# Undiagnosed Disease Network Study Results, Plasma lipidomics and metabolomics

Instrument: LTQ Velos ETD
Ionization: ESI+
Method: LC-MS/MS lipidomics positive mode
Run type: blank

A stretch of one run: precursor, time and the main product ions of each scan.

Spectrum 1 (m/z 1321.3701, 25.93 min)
1303.784 [63]
1302.782 [62]
1266.722 [100]
1263.402 [32]
1262.414 [25]

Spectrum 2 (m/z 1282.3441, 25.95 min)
1265.385 [11]
1249.188 [12]
579.058 [9]
508.129 [9]
507.182 [20]
506.183 [27]
505.061 [37]
504.023 [14]
503.219 [17]
433.103 [37]
432.111 [22]
431.075 [100]
430.116 [25]
429.082 [38]
360.125 [8]
359.125 [34]
358.187 [28]
357.068 [95]
356.091 [58]
355.109 [64]
345.034 [9]
344.036 [39]
342.990 [17]
341.981 [28]
341.021 [26]
328.018 [15]
326.972 [18]
325.079 [13]
286.350 [12]
284.060 [8]
283.098 [17]
282.119 [28]
280.978 [42]
269.064 [9]
268.108 [19]
267.095 [13]

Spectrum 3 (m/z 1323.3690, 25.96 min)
1313.482 [25]
1308.138 [35]
1285.601 [44]
1278.666 [100]
1277.870 [32]
1273.017 [33]
1271.184 [8]
1263.194 [46]
1215.372 [19]
1070.734 [31]
429.104 [35]
335.150 [29]

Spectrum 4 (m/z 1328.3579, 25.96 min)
1315.554 [28]
1311.887 [17]
1301.724 [43]
1300.769 [22]
1285.790 [19]
1284.953 [39]
1282.095 [100]
1279.071 [28]
1271.329 [16]
1270.623 [17]
1241.718 [23]
1240.601 [89]
925.948 [21]
735.085 [15]
587.283 [14]
542.085 [18]
281.097 [16]

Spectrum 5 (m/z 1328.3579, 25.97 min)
1313.919 [7]
1310.893 [25]
1309.882 [100]
1308.446 [14]
1301.878 [11]
1292.647 [35]
1281.729 [14]
1280.068 [36]
1270.416 [45]
1268.777 [26]
1265.008 [14]
1258.615 [36]
1254.287 [22]
1246.056 [9]
1243.363 [10]
1210.989 [7]
1196.925 [22]
1156.041 [20]
1107.323 [21]
1104.148 [11]
1078.827 [5]
1024.650 [7]
996.593 [8]
923.865 [8]
822.881 [10]
469.998 [7]

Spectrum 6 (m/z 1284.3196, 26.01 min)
433.014 [91]
432.074 [63]
431.140 [64]
359.068 [76]
358.042 [66]
357.015 [99]
355.891 [100]
355.015 [75]
281.014 [72]

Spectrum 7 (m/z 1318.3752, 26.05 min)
1310.235 [35]
1302.982 [36]
1301.896 [81]
1275.052 [99]
1269.559 [100]
1146.869 [61]

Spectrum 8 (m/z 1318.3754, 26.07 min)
1313.264 [12]
1302.133 [32]
1301.114 [100]
1291.764 [90]
1282.787 [68]
1279.138 [26]
1276.464 [19]
1275.094 [43]
1272.724 [25]
1270.048 [20]
1266.829 [28]
1265.676 [67]
1260.839 [49]
1254.336 [36]
1249.630 [46]
1231.985 [54]
1228.970 [14]
983.821 [13]
892.373 [23]
357.202 [22]

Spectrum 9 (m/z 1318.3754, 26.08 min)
1301.914 [100]
1300.965 [25]
1299.261 [60]
1281.301 [48]
1274.548 [55]
1268.471 [43]
1266.613 [29]
1262.427 [33]
1261.146 [41]
1258.749 [30]
1254.584 [42]
1107.732 [47]
1029.766 [72]

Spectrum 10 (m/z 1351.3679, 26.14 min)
429.088 [10]
416.038 [8]
415.036 [23]
400.984 [19]
361.025 [8]
360.029 [10]
359.027 [35]
357.067 [14]
356.069 [18]
355.069 [61]
344.975 [13]
343.015 [17]
342.018 [26]
341.017 [69]
326.964 [14]
300.062 [11]
299.061 [50]
286.009 [8]
285.009 [31]
283.049 [9]
282.051 [25]
281.051 [93]
267.999 [7]
266.998 [30]
265.020 [8]
239.095 [21]
226.043 [7]
225.042 [59]
223.079 [7]
222.084 [22]
221.084 [100]
209.012 [7]
207.032 [31]
167.055 [7]
149.044 [73]
147.065 [31]

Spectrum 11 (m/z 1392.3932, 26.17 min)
1384.917 [8]
1375.917 [100]
1374.967 [33]
1374.305 [5]
1364.120 [12]
1357.061 [5]
1353.783 [10]
1341.796 [4]
1337.538 [9]
1336.403 [10]
1334.698 [19]
1333.187 [8]
1330.513 [8]
1328.451 [15]
1325.765 [8]
1315.999 [14]
1305.142 [7]
1298.118 [13]
1260.902 [7]
1248.354 [11]
1218.050 [19]
837.712 [9]
653.129 [8]

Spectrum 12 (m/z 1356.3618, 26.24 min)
1322.610 [8]
1101.038 [9]
577.319 [7]
508.057 [7]
507.134 [9]
506.253 [19]
505.102 [39]
504.038 [12]
433.131 [36]
432.096 [39]
431.117 [100]
430.131 [57]
429.067 [60]
417.115 [14]
415.152 [9]
360.050 [8]
359.120 [34]
358.112 [23]
357.040 [81]
356.101 [39]
355.077 [47]
347.063 [6]
345.142 [8]
344.029 [18]
342.979 [36]
342.066 [24]
341.111 [46]
328.954 [10]
327.068 [29]
326.048 [10]
325.051 [11]
300.089 [6]
284.080 [9]
283.112 [17]
282.009 [8]
281.174 [23]
